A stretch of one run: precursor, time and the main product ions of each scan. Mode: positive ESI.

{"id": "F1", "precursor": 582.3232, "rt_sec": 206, "peaks": {"80.0552": 5,"89.0598": 7,"134.0888": 5,"177.1098": 10,"184.0720": 18,"221.1388": 7,"254.1422": 5,"340.1335": 6,"474.1591": 5,"571.8299": 6,"579.3036": 9,"579.8195": 8,"580.3326": 6,"582.3222": 100}}

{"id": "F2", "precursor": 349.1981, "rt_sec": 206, "peaks": {"97.1037": 3,"113.0589": 3,"127.0358": 4,"141.0895": 4,"199.1413": 5,"238.0947": 4,"263.0865": 4,"269.1681": 4,"305.1469": 3,"311.8640": 3,"313.1570": 8,"323.0450": 4,"347.1837": 15,"349.1969": 100}}

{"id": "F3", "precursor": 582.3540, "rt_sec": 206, "peaks": {"89.0596": 28,"133.0844": 100,"155.0989": 25,"168.1061": 12,"177.1116": 60,"184.0775": 13,"199.1232": 33,"221.1392": 18,"243.1503": 19,"265.1607": 9,"459.2834": 10,"579.3027": 24,"579.8138": 10,"580.3427": 23}}

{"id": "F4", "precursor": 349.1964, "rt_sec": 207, "peaks": {"99.0448": 5,"116.0590": 3,"123.0816": 7,"125.0968": 4,"134.0392": 5,"158.0717": 5,"167.0674": 4,"167.1064": 5,"265.0919": 4,"271.0821": 5,"315.1916": 5,"331.1727": 4,"347.1824": 12,"349.1991": 100}}

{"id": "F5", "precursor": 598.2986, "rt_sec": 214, "peaks": {"86.0952": 6,"124.9983": 5,"184.0729": 100,"185.0746": 5,"595.3436": 8,"596.3605": 4,"598.3002": 65}}

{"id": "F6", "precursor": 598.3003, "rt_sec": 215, "peaks": {"86.0965": 5,"124.9980": 10,"184.0732": 100,"191.1094": 3,"259.0835": 3,"299.1163": 4,"331.1913": 3,"595.2234": 5,"595.3485": 17,"598.2975": 47}}

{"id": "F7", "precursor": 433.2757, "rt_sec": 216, "peaks": {"99.0829": 3,"143.1009": 3,"167.1423": 3,"173.0982": 3,"207.0986": 3,"247.0903": 4,"268.1330": 3,"277.1347": 3,"287.0437": 3,"287.1519": 7,"413.2159": 6,"431.1925": 4,"431.2237": 5,"433.2758": 100}}

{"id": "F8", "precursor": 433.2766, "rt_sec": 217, "peaks": {"125.0966": 5,"135.0833": 4,"165.0226": 3,"167.1068": 3,"207.1324": 3,"213.1113": 4,"227.1260": 6,"235.1057": 4,"245.1360": 4,"287.1491": 6,"293.2076": 3,"376.2163": 3,"431.2033": 7,"433.2779": 100}}

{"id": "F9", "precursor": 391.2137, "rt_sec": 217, "peaks": {"147.1269": 10,"176.0793": 12,"245.0862": 11,"251.1296": 15,"277.1488": 10,"319.1405": 10,"339.2055": 9,"348.2267": 9,"349.1967": 10,"373.1776": 11,"373.2019": 17,"375.2176": 23,"389.1934": 68,"389.2470": 100}}

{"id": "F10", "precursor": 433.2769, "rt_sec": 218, "peaks": {"118.0858": 2,"165.0863": 2,"209.0789": 3,"226.1014": 2,"245.1331": 3,"276.1243": 2,"377.2284": 4,"379.2423": 4,"397.1158": 3,"413.2527": 3,"417.2559": 3,"431.2078": 10,"431.2551": 6,"433.2747": 100}}

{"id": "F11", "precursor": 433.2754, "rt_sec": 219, "peaks": {"95.0475": 3,"123.0799": 5,"147.0303": 3,"155.1062": 4,"161.0615": 4,"165.0674": 3,"167.0694": 3,"181.0506": 4,"193.0441": 4,"221.0953": 3,"417.2122": 4,"431.1951": 5,"431.2538": 9,"433.2755": 100}}

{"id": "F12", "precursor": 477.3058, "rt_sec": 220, "peaks": {"147.0752": 7,"161.0589": 7,"186.1082": 6,"196.0942": 6,"235.0237": 5,"241.1430": 7,"343.6518": 5,"374.1836": 5,"405.1860": 6,"426.2760": 6,"443.2553": 6,"475.1947": 9,"475.2437": 10,"477.3023": 100}}

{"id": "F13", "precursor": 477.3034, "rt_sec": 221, "peaks": {"131.0909": 3,"149.0635": 3,"200.0800": 4,"233.0665": 4,"245.1315": 3,"251.1618": 8,"359.1855": 3,"363.0322": 3,"365.1451": 4,"439.2383": 4,"457.2491": 4,"459.2263": 4,"475.2297": 5,"477.3007": 100}}

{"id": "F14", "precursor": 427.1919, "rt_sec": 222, "peaks": {"107.0838": 11,"123.0838": 9,"156.0112": 8,"183.0792": 9,"209.0752": 10,"254.1056": 12,"267.1202": 10,"275.1274": 15,"365.1725": 8,"408.2386": 15,"409.1843": 9,"425.2093": 47,"425.3007": 8,"427.1956": 100}}

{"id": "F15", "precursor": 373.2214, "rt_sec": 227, "peaks": {"83.0863": 11,"97.0682": 11,"111.0799": 17,"141.0568": 10,"159.1126": 10,"165.0917": 16,"173.0262": 12,"175.1013": 16,"177.1369": 13,"179.1051": 22,"187.1171": 10,"191.0988": 14,"308.9904": 10,"373.2159": 100}}

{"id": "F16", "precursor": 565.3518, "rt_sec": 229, "peaks": {"97.0607": 6,"127.0696": 6,"135.1108": 6,"167.0651": 12,"268.1546": 6,"321.1310": 6,"355.1184": 9,"391.2587": 6,"392.1800": 6,"545.2798": 6,"563.1905": 8,"563.3000": 22,"563.3596": 14,"565.3575": 100}}

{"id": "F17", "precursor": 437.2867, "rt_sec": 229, "peaks": {"149.0941": 5,"155.1392": 4,"161.0591": 5,"187.1513": 4,"211.1311": 5,"279.1215": 4,"314.2450": 5,"327.1928": 4,"339.1069": 5,"419.2404": 4,"420.2862": 4,"435.2389": 54,"435.2692": 63,"437.2868": 100}}

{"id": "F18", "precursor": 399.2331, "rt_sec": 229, "peaks": {"95.0889": 12,"99.0429": 20,"107.0866": 12,"133.0943": 13,"147.0739": 11,"165.1265": 13,"195.0996": 11,"239.1226": 13,"267.1551": 11,"343.2965": 14,"356.7142": 11,"397.1845": 17,"397.2310": 28,"399.2354": 100}}

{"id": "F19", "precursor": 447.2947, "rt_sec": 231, "peaks": {"125.0625": 5,"127.0739": 5,"133.1024": 4,"149.0968": 4,"171.0997": 4,"247.0756": 4,"313.1844": 4,"335.1909": 9,"347.1305": 4,"428.2813": 4,"433.2708": 5,"445.1881": 4,"445.2282": 5,"447.2922": 100}}

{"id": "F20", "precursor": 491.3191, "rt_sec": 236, "peaks": {"127.1122": 4,"191.1008": 3,"213.1175": 4,"245.1369": 3,"263.1872": 3,"264.1364": 3,"302.1684": 4,"335.1970": 3,"417.3034": 3,"457.2452": 5,"481.7016": 3,"489.2722": 11,"489.7684": 3,"491.3196": 100}}

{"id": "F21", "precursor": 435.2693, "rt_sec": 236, "peaks": {"111.0843": 4,"151.0727": 5,"181.0522": 6,"197.1332": 6,"223.1378": 5,"227.1264": 5,"231.1219": 5,"319.1479": 11,"377.1954": 7,"383.2070": 8,"401.2202": 7,"433.2212": 14,"433.2567": 26,"435.2712": 100}}

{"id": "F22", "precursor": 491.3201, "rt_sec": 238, "peaks": {"124.0879": 3,"135.0844": 3,"151.0785": 3,"207.0986": 5,"223.0915": 3,"231.1299": 4,"265.1456": 3,"333.1263": 3,"341.1405": 3,"413.2129": 5,"457.2403": 3,"489.2068": 4,"489.2475": 10,"491.3175": 100}}

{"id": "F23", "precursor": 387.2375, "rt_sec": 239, "peaks": {"97.1021": 23,"125.0948": 13,"143.1130": 7,"145.0782": 8,"159.1053": 8,"171.1002": 12,"189.1156": 17,"264.1582": 8,"285.1291": 9,"287.0615": 7,"314.1879": 9,"369.2231": 9,"385.2675": 8,"387.2401": 100}}

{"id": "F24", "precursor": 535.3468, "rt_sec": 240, "peaks": {"280.1082": 4,"286.1491": 4,"293.1385": 5,"311.7927": 4,"318.1779": 4,"431.1973": 4,"463.2630": 4,"515.2928": 4,"517.3187": 5,"519.3292": 4,"533.1888": 4,"533.2342": 4,"533.3029": 22,"535.3417": 100}}

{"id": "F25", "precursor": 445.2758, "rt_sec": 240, "peaks": {"108.0934": 5,"117.0708": 5,"133.0629": 5,"151.0675": 6,"177.0211": 5,"177.0791": 5,"249.1482": 5,"263.0780": 9,"287.0198": 5,"426.2419": 5,"427.2174": 5,"443.1983": 9,"443.2515": 7,"445.2790": 100}}

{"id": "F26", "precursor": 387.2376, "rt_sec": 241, "peaks": {"107.0941": 7,"123.1138": 7,"125.0958": 15,"139.0499": 7,"171.1045": 12,"189.1165": 11,"213.1092": 11,"227.1304": 18,"245.0769": 11,"259.1681": 7,"313.1991": 9,"385.2556": 11,"385.2877": 9,"387.2343": 100}}

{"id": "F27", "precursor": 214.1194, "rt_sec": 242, "peaks": {"79.0517": 9,"82.0732": 7,"93.0704": 9,"95.0851": 7,"135.0759": 10,"147.0495": 10,"149.1317": 8,"150.1288": 7,"157.0781": 8,"181.0729": 10,"185.1080": 15,"187.0354": 9,"195.8189": 9,"214.1172": 100}}

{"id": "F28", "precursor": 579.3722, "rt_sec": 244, "peaks": {"147.0804": 7,"173.0951": 6,"235.1076": 9,"285.1092": 7,"349.2050": 8,"363.2012": 7,"407.1833": 6,"411.1570": 6,"442.2345": 7,"576.3312": 7,"577.3002": 23,"577.3331": 34,"577.3743": 12,"579.3635": 100}}

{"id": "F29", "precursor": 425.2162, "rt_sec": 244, "peaks": {"99.0423": 12,"121.0401": 7,"141.0985": 9,"149.0565": 6,"175.1108": 9,"210.1671": 7,"225.1531": 7,"287.0182": 12,"345.1328": 6,"374.9782": 7,"388.2525": 7,"423.2183": 15,"423.2941": 9,"425.2126": 100}}

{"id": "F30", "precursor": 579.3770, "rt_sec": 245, "peaks": {"233.1131": 10,"267.1573": 10,"299.1750": 12,"311.1722": 10,"333.2065": 11,"378.2149": 11,"391.1733": 11,"419.1964": 10,"431.2439": 10,"437.2551": 13,"459.2584": 10,"463.2632": 17,"577.2721": 45,"577.3354": 100}}

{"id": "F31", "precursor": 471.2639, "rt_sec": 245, "peaks": {"81.0718": 8,"181.1173": 10,"191.1013": 8,"213.1114": 13,"309.1438": 8,"324.1262": 9,"391.1572": 9,"393.2309": 9,"437.1700": 9,"453.1489": 16,"468.2625": 16,"469.1986": 14,"469.2435": 100,"471.2579": 34}}

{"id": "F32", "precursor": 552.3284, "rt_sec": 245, "peaks": {"143.1042": 34,"145.1003": 25,"175.1404": 16,"184.0774": 25,"321.1547": 17,"351.1801": 17,"357.0914": 21,"414.6918": 20,"436.2450": 24,"474.1912": 21,"549.3035": 100,"550.2590": 17,"550.3153": 54,"552.3246": 28}}

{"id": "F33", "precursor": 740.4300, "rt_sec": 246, "peaks": {"133.0659": 10,"184.0740": 100,"185.0756": 12,"277.1570": 9,"291.1296": 10,"311.1387": 9,"345.2132": 9,"381.2024": 9,"398.2516": 9,"399.1582": 9,"409.2349": 8,"417.2328": 9,"738.4652": 9,"740.4359": 43}}

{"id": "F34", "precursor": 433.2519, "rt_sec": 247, "peaks": {"97.0996": 10,"125.0947": 24,"171.1020": 14,"189.1105": 24,"227.1256": 47,"228.1263": 16,"245.1369": 100,"377.2327": 11,"397.2253": 28,"415.2315": 69,"417.2278": 10,"417.2663": 11,"431.2464": 18,"433.2510": 84}}

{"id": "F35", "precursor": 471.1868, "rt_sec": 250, "peaks": {"120.0912": 11,"207.1412": 11,"227.0611": 17,"227.1344": 18,"245.0692": 30,"263.0802": 48,"301.0948": 23,"319.1029": 15,"436.2885": 11,"453.2268": 15,"454.2663": 12,"469.2269": 12,"469.2770": 16,"471.1899": 100}}

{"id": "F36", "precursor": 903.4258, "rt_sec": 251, "peaks": {"227.0572": 8,"245.0692": 10,"263.0811": 8,"301.0950": 10,"319.1056": 6,"455.2246": 5,"471.1900": 100,"472.1902": 19,"473.2036": 4,"903.4245": 9}}

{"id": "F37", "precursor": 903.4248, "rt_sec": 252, "peaks": {"227.0590": 7,"245.0700": 11,"263.0798": 7,"301.0969": 12,"319.1043": 5,"471.1913": 100,"472.1943": 29,"473.1964": 7,"903.4315": 8}}

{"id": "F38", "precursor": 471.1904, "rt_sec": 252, "peaks": {"123.0400": 7,"213.1147": 10,"227.0600": 12,"245.0719": 39,"259.0910": 7,"263.0753": 26,"299.1573": 7,"301.1006": 15,"319.1043": 11,"330.1675": 5,"357.1338": 6,"437.2928": 6,"457.2597": 8,"471.1921": 100}}

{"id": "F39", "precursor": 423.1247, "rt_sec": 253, "peaks": {"79.0560": 18,"109.0483": 9,"123.0421": 8,"139.1110": 100,"156.0113": 19,"233.0774": 8,"253.1463": 10,"268.1151": 10,"285.0193": 60,"287.0151": 20,"333.2139": 9,"421.2274": 23,"421.2527": 20,"423.1273": 45}}

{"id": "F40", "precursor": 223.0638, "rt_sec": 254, "peaks": {"93.0245": 41,"118.0408": 24,"125.0539": 22,"125.0875": 21,"135.0065": 22,"153.0992": 22,"178.9660": 20,"180.1284": 18,"180.9807": 33,"186.8006": 20,"190.0916": 20,"190.9922": 39,"204.1072": 29,"223.0632": 100}}

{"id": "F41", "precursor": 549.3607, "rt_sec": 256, "peaks": {"155.0964": 2,"184.0681": 2,"191.1100": 2,"233.1267": 2,"262.1197": 2,"279.1550": 2,"323.2262": 2,"349.2002": 3,"475.3643": 2,"547.2169": 3,"547.2828": 15,"547.3263": 8,"547.3636": 8,"549.3608": 100}}

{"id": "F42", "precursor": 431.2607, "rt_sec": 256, "peaks": {"121.1049": 5,"143.1031": 4,"167.1078": 4,"199.1127": 4,"207.0995": 4,"213.1509": 4,"229.1453": 3,"243.1270": 3,"346.1637": 3,"399.2269": 3,"415.2302": 5,"429.1903": 7,"429.2228": 5,"431.2605": 100}}

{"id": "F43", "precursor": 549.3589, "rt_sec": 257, "peaks": {"155.1064": 2,"225.1446": 2,"227.1317": 2,"238.1275": 2,"265.1356": 2,"307.1485": 2,"365.1884": 4,"381.1816": 2,"393.2177": 2,"531.2809": 2,"547.2198": 3,"547.2870": 12,"547.3297": 8,"549.3615": 100}}

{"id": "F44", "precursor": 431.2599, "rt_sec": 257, "peaks": {"133.0653": 5,"159.0570": 3,"223.0625": 3,"241.1437": 3,"271.1600": 3,"397.2140": 3,"402.7334": 3,"413.2520": 4,"415.1984": 3,"415.2411": 3,"429.2317": 3,"429.2587": 5,"429.3243": 6,"431.2596": 100}}

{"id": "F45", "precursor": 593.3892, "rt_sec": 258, "peaks": {"102.0669": 5,"133.0842": 4,"175.0956": 4,"213.1152": 4,"305.1705": 4,"351.2106": 9,"407.1998": 4,"519.3370": 5,"573.3099": 5,"590.3051": 5,"590.3884": 7,"591.2895": 18,"591.3337": 17,"593.3851": 100}}

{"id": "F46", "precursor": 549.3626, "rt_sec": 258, "peaks": {"147.1155": 4,"203.1304": 4,"219.0969": 4,"291.1185": 4,"293.1706": 5,"375.1571": 4,"377.1779": 5,"433.2225": 9,"469.3489": 4,"484.2804": 4,"547.2537": 11,"547.2919": 16,"547.3486": 11,"549.3624": 100}}

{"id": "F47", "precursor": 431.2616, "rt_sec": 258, "peaks": {"99.0728": 5,"121.1068": 6,"147.1152": 6,"227.1239": 13,"231.0954": 7,"233.1138": 6,"262.1013": 5,"288.1470": 8,"331.2664": 5,"357.7010": 5,"413.2219": 7,"415.2290": 6,"429.2258": 8,"431.2611": 100}}

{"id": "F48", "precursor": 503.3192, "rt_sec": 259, "peaks": {"125.0950": 14,"145.1017": 10,"147.1146": 12,"195.1298": 11,"207.1005": 10,"227.1307": 17,"267.2029": 10,"299.1455": 10,"469.2973": 10,"483.3156": 12,"483.3507": 10,"501.2727": 15,"501.3224": 13,"503.3186": 100}}

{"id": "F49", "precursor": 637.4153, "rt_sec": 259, "peaks": {"276.1520": 5,"319.1882": 7,"351.1536": 5,"351.1791": 4,"351.2174": 10,"364.2103": 4,"365.1985": 6,"481.2565": 5,"601.3196": 6,"621.3194": 6,"634.3688": 8,"635.3151": 24,"635.3778": 32,"637.4117": 100}}

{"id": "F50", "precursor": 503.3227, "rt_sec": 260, "peaks": {"173.0988": 9,"175.0335": 7,"175.1282": 7,"265.1498": 8,"267.1584": 6,"314.2696": 8,"361.2122": 7,"453.2090": 9,"469.2598": 8,"483.2936": 7,"487.3405": 7,"501.2473": 7,"501.3158": 7,"503.3190": 100}}

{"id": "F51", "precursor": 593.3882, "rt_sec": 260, "peaks": {"146.0938": 5,"183.1001": 4,"190.1611": 5,"193.1204": 5,"195.0979": 5,"307.1541": 5,"373.2427": 4,"379.2107": 4,"385.2063": 4,"395.2437": 6,"429.2089": 5,"574.3198": 5,"591.3068": 20,"593.3847": 100}}

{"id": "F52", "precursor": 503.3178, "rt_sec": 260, "peaks": {"96.0537": 3,"188.1037": 4,"189.1139": 5,"251.1183": 4,"277.1501": 4,"279.0550": 4,"289.1421": 3,"359.2090": 4,"404.2755": 3,"439.2337": 4,"500.3131": 4,"501.2483": 6,"501.2764": 6,"503.3194": 100}}

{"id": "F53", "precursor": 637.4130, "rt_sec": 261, "peaks": {"89.0621": 8,"199.9460": 5,"221.1057": 9,"291.1545": 5,"323.1498": 7,"355.1466": 5,"391.2535": 8,"439.3166": 5,"485.2590": 5,"634.3557": 8,"635.2775": 6,"635.3377": 23,"635.3759": 31,"637.4125": 100}}

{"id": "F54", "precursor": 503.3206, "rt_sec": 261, "peaks": {"151.1156": 5,"190.1096": 5,"199.1345": 7,"229.1496": 6,"253.0935": 5,"281.1396": 6,"282.0936": 4,"295.1900": 5,"338.6559": 4,"355.1296": 6,"449.2347": 5,"469.2358": 5,"501.2615": 10,"503.3165": 100}}

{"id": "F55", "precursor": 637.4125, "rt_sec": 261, "peaks": {"177.0854": 5,"180.0856": 7,"227.1239": 6,"231.1136": 6,"335.1503": 5,"345.2014": 7,"366.1838": 13,"418.6623": 6,"559.2415": 6,"634.3729": 14,"634.4720": 6,"635.3013": 16,"635.3649": 22,"637.4116": 100}}

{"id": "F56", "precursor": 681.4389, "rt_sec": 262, "peaks": {"175.1153": 8,"199.1308": 15,"219.1389": 13,"351.2354": 8,"358.1943": 8,"385.1776": 8,"389.1748": 8,"400.2118": 8,"585.1205": 8,"678.3906": 18,"679.2882": 9,"679.3505": 21,"679.4026": 29,"681.4376": 100}}

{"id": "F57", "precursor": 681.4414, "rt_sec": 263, "peaks": {"184.0717": 8,"229.1394": 8,"310.1649": 8,"324.0547": 7,"351.1152": 10,"365.1606": 7,"367.2148": 7,"379.1511": 7,"471.2888": 9,"591.2135": 8,"679.3231": 9,"679.3601": 15,"679.4155": 14,"681.4422": 100}}

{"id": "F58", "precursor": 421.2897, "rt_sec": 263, "peaks": {"107.0879": 11,"145.0656": 9,"165.0817": 9,"191.1029": 12,"209.1452": 8,"219.1007": 9,"239.1589": 13,"271.1402": 9,"402.1899": 9,"403.2838": 15,"417.1869": 9,"419.1840": 14,"419.2412": 71,"421.2879": 100}}

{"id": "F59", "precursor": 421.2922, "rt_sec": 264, "peaks": {"123.0385": 15,"133.1025": 7,"163.0765": 6,"195.0694": 7,"249.1892": 7,"261.1510": 7,"263.1215": 8,"287.1608": 8,"315.1369": 9,"335.1484": 7,"401.2240": 9,"418.2603": 7,"419.2364": 46,"421.2940": 100}}

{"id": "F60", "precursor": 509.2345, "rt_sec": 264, "peaks": {"99.0458": 8,"121.0630": 8,"123.1173": 8,"293.1360": 8,"394.2548": 9,"438.1766": 8,"474.2615": 9,"477.2108": 10,"506.2821": 8,"506.3164": 18,"507.2233": 19,"507.2551": 34,"507.2932": 46,"509.2364": 100}}

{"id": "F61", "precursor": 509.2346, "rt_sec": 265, "peaks": {"117.0642": 5,"184.0757": 7,"194.0912": 6,"253.1579": 5,"285.1418": 9,"349.1546": 5,"350.6719": 5,"427.7705": 5,"453.3400": 7,"489.2956": 8,"506.3070": 7,"506.3427": 7,"507.2914": 28,"509.2364": 100}}

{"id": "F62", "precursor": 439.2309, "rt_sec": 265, "peaks": {"147.0400": 8,"183.0958": 8,"191.0638": 11,"285.0170": 9,"293.1563": 8,"312.1282": 12,"378.1297": 7,"385.2024": 7,"405.2675": 7,"431.1961": 10,"436.2749": 13,"437.2084": 17,"437.2500": 17,"439.2273": 100}}

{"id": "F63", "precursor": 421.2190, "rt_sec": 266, "peaks": {"87.0626": 6,"121.0995": 9,"233.1157": 28,"251.1201": 7,"260.1826": 8,"271.1224": 6,"327.1370": 7,"360.1771": 8,"361.2261": 8,"383.2128": 7,"403.2916": 10,"419.2402": 59,"419.2819": 30,"421.2225": 100}}

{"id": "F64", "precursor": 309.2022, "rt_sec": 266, "peaks": {"119.0856": 11,"131.0855": 11,"163.1096": 9,"179.0739": 9,"189.0361": 9,"193.1254": 11,"200.0203": 11,"237.1102": 9,"254.1105": 9,"261.2527": 11,"291.1983": 17,"307.1865": 17,"307.2353": 11,"309.2029": 100}}

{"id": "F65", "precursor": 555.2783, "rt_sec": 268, "peaks": {"151.1101": 14,"285.1257": 12,"293.2625": 13,"311.1845": 13,"325.2063": 13,"367.1729": 14,"395.1713": 12,"521.3475": 14,"523.3814": 13,"535.3234": 20,"552.3556": 38,"553.2463": 21,"553.3110": 41,"555.2776": 100}}

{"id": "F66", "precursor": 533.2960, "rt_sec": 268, "peaks": {"147.1184": 34,"171.1018": 27,"181.0379": 28,"213.1135": 26,"227.1314": 32,"307.1497": 28,"317.1546": 26,"363.2152": 30,"369.2313": 28,"472.2672": 26,"515.2979": 46,"516.2868": 30,"531.2889": 100,"531.3602": 54}}

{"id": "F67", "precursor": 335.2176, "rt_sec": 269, "peaks": {"123.0902": 8,"125.1006": 8,"143.1037": 10,"192.0901": 8,"196.0936": 7,"230.1214": 7,"260.1457": 7,"284.1445": 8,"317.2090": 9,"317.2564": 13,"319.2039": 7,"333.1418": 11,"333.2074": 14,"335.2209": 100}}

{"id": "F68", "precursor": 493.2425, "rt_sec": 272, "peaks": {"215.1244": 5,"217.1093": 5,"227.1710": 7,"235.1737": 6,"241.2002": 5,"245.1426": 7,"249.1085": 28,"307.1831": 5,"347.1680": 6,"413.2379": 6,"459.2822": 5,"490.2750": 5,"491.2643": 27,"493.2390": 100}}

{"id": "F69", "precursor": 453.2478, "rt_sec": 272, "peaks": {"87.0526": 8,"121.0649": 8,"149.1122": 8,"245.0692": 11,"261.1326": 8,"265.1363": 8,"278.1364": 12,"285.0285": 11,"368.1613": 9,"435.2386": 8,"439.2457": 9,"451.1745": 16,"451.2634": 27,"453.2452": 100}}

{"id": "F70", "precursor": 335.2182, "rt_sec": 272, "peaks": {"159.1208": 8,"206.0978": 8,"207.0818": 8,"229.0919": 10,"269.0640": 7,"277.1070": 8,"285.2108": 7,"292.9407": 8,"293.1841": 8,"303.1398": 7,"317.2285": 7,"333.1635": 12,"333.2008": 18,"335.2210": 100}}

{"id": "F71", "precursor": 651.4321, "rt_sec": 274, "peaks": {"165.0583": 10,"167.1017": 6,"171.1215": 7,"285.1204": 6,"331.1898": 7,"353.4047": 9,"355.2111": 6,"441.2262": 6,"560.2868": 7,"631.3374": 7,"649.2878": 7,"649.3548": 14,"649.3884": 13,"651.4274": 100}}

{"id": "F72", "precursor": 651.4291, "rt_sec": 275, "peaks": {"117.0919": 6,"164.0961": 5,"245.0723": 6,"263.0817": 5,"293.1800": 8,"336.2238": 5,"394.2926": 5,"433.2333": 5,"648.3318": 5,"648.3818": 6,"648.4061": 6,"649.2916": 6,"649.3616": 15,"651.4292": 100}}

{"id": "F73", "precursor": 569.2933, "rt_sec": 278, "peaks": {"125.0957": 5,"163.1091": 3,"207.0994": 5,"227.1278": 6,"381.1876": 9,"382.1902": 4,"395.2032": 4,"409.1836": 4,"409.2222": 4,"528.2435": 4,"535.3300": 4,"566.3707": 6,"567.3061": 18,"569.2928": 100}}

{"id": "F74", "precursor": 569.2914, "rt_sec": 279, "peaks": {"123.0816": 5,"153.0918": 9,"197.1135": 5,"277.1770": 5,"367.2080": 5,"381.1909": 8,"386.3206": 7,"409.1785": 4,"436.7135": 5,"566.3281": 5,"566.3773": 5,"567.2694": 14,"567.3499": 9,"569.2913": 100}}

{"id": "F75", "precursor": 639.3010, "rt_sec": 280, "peaks": {"97.1024": 5,"175.0951": 5,"177.1107": 6,"225.0643": 7,"241.1135": 7,"393.0213": 5,"437.2089": 14,"601.3539": 5,"625.3469": 5,"636.3822": 7,"637.3047": 13,"637.3547": 17,"637.4067": 9,"639.2986": 100}}

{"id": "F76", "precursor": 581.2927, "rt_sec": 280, "peaks": {"139.0743": 11,"155.1072": 12,"169.0838": 11,"267.1551": 17,"437.2118": 11,"469.2458": 12,"505.2581": 15,"521.3271": 11,"562.3823": 13,"578.3625": 30,"579.2673": 22,"579.3495": 48,"579.3996": 14,"581.2931": 100}}

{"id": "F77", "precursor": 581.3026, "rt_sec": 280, "peaks": {"79.0570": 21,"145.1029": 24,"195.0993": 18,"251.1598": 17,"281.1496": 20,"335.2079": 20,"359.7112": 16,"534.2883": 19,"545.3721": 21,"561.3416": 30,"563.3302": 18,"578.3327": 37,"578.3630": 27,"579.3570": 100}}

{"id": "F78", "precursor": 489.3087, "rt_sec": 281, "peaks": {"113.0582": 7,"135.0822": 6,"162.1291": 7,"219.1134": 8,"357.7388": 5,"359.2124": 6,"436.0255": 7,"439.1727": 5,"451.3076": 6,"469.3315": 10,"486.2516": 6,"487.2386": 10,"487.2691": 11,"489.3024": 100}}

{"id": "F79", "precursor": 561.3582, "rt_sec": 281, "peaks": {"121.0994": 11,"143.1024": 4,"161.0966": 4,"215.1525": 5,"335.2163": 4,"369.2324": 6,"374.2264": 5,"385.2363": 5,"399.2038": 4,"507.3219": 6,"541.3047": 7,"559.2805": 7,"559.3243": 21,"561.3555": 100}}

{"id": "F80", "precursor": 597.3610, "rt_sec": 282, "peaks": {"127.0747": 12,"163.1106": 12,"173.1321": 12,"191.1446": 19,"210.1150": 12,"244.1716": 12,"245.1326": 13,"353.2292": 12,"409.2688": 12,"423.1979": 17,"594.3597": 20,"595.2853": 35,"595.3364": 79,"597.3641": 100}}

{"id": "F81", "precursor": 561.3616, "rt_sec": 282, "peaks": {"107.0852": 7,"126.0907": 5,"179.1122": 4,"213.1151": 5,"226.0771": 4,"227.1271": 6,"231.1069": 4,"247.1318": 4,"305.1428": 4,"345.2662": 4,"371.1970": 5,"388.2065": 4,"559.3068": 8,"561.3605": 100}}

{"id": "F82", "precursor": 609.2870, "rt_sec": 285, "peaks": {"151.1094": 5,"169.0865": 6,"245.0688": 6,"263.0829": 5,"309.1749": 5,"333.1624": 7,"335.2268": 6,"379.1753": 5,"419.2473": 7,"421.1793": 6,"606.3252": 11,"606.3883": 5,"607.3270": 16,"609.2858": 100}}

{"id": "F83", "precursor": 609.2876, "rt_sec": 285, "peaks": {"79.0554": 3,"162.0962": 3,"209.0759": 7,"301.1582": 3,"335.2258": 3,"367.1656": 4,"421.1882": 3,"423.2029": 8,"437.2146": 3,"553.3352": 3,"606.2919": 3,"606.4147": 7,"607.3428": 15,"609.2919": 100}}

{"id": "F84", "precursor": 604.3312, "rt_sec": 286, "peaks": {"125.0973": 59,"345.1673": 61,"384.2127": 59,"387.2261": 89,"388.2422": 58,"399.1854": 54,"399.2248": 64,"419.2374": 67,"432.2473": 74,"569.2885": 84,"572.3055": 61,"583.3024": 71,"601.3001": 63,"602.3553": 100}}

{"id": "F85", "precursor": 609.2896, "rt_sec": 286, "peaks": {"181.1220": 3,"188.1217": 3,"209.0835": 4,"221.1499": 3,"227.1270": 3,"337.2342": 5,"388.2413": 3,"419.2341": 3,"435.2035": 3,"571.3069": 3,"591.2638": 3,"605.3458": 3,"607.3418": 12,"609.2877": 100}}

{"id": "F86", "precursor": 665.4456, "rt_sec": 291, "peaks": {"173.0993": 3,"175.1052": 2,"191.1029": 3,"209.0838": 2,"277.1477": 3,"333.2038": 3,"351.1782": 3,"351.2194": 3,"558.3207": 2,"627.3326": 2,"662.4100": 4,"663.3386": 7,"663.4108": 7,"665.4471": 100}}

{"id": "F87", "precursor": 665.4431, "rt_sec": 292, "peaks": {"151.0901": 2,"167.1069": 2,"228.1338": 3,"273.1850": 3,"349.2198": 3,"415.2330": 3,"457.2036": 3,"457.2513": 3,"564.0671": 2,"662.3973": 3,"663.3009": 2,"663.3693": 6,"663.4166": 3,"665.4443": 100}}

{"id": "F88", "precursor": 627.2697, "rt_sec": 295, "peaks": {"213.1089": 8,"227.1267": 12,"231.0560": 7,"245.0699": 27,"263.0805": 24,"439.1602": 30,"440.1688": 8,"453.1766": 11,"457.1751": 19,"471.1869": 9,"624.0371": 51,"624.3123": 19,"625.3191": 26,"627.2700": 100}}

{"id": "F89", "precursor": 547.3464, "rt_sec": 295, "peaks": {"125.0938": 41,"143.1047": 14,"171.1025": 16,"189.1121": 40,"217.1411": 14,"227.1279": 16,"359.2406": 26,"369.2257": 14,"387.2371": 99,"388.2450": 20,"511.3193": 18,"529.3318": 30,"545.3380": 34,"547.3534": 100}}

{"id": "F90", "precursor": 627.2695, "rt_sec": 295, "peaks": {"125.1000": 17,"227.1292": 18,"245.0685": 22,"263.0826": 17,"439.1655": 18,"611.3005": 13,"623.0358": 13,"623.3074": 13,"624.0377": 82,"624.3040": 96,"624.3928": 15,"625.0357": 17,"625.3162": 58,"627.2686": 100}}

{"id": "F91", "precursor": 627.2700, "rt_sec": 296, "peaks": {"209.0776": 8,"263.0800": 7,"435.1944": 8,"436.2014": 6,"439.1643": 9,"457.1830": 7,"622.0359": 10,"623.0419": 6,"623.3081": 15,"623.4171": 6,"624.0305": 50,"624.3068": 100,"625.3123": 41,"627.2717": 20}}
